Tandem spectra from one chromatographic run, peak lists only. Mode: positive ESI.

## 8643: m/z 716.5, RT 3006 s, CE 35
-----
576.6 19
575.5 100
461.4 4
-----

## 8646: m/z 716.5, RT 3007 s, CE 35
-----
575.5 100
-----

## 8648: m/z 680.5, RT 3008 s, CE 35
-----
663.5 100
662.4 57
661.6 27
635.4 11
634.5 9
619.6 9
617.5 11
582.6 10
539.5 39
538.6 7
506.8 12
424.2 9
423.6 12
367.4 9
-----

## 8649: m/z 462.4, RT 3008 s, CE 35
-----
445.4 15
444.5 100
443.7 7
427.2 4
193.0 4
-----

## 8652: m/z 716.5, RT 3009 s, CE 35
-----
575.5 100
-----

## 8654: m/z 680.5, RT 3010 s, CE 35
-----
663.4 100
662.6 35
661.8 45
636.6 7
634.3 7
621.5 10
617.6 11
539.5 55
520.6 7
474.6 7
423.5 8
403.6 7
339.4 13
315.3 7
-----

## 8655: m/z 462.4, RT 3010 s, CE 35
-----
445.3 20
444.4 100
-----

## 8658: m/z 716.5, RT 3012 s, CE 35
-----
575.5 100
-----

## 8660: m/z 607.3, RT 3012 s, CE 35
-----
575.4 6
548.4 15
547.4 100
-----

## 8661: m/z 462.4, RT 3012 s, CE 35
-----
445.5 17
444.5 100
443.9 11
426.6 5
-----

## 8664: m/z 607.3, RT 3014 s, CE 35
-----
575.4 5
548.4 18
547.4 100
-----

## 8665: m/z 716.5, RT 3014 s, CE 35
-----
575.5 100
-----

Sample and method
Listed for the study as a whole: Medicago truncatula, blank sample
Acquired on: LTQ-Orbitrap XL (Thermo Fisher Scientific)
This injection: organism: Medicago truncatula; cultivar: Jemalong A17; tissue: shoot; treatment: 34S-labeled
Project: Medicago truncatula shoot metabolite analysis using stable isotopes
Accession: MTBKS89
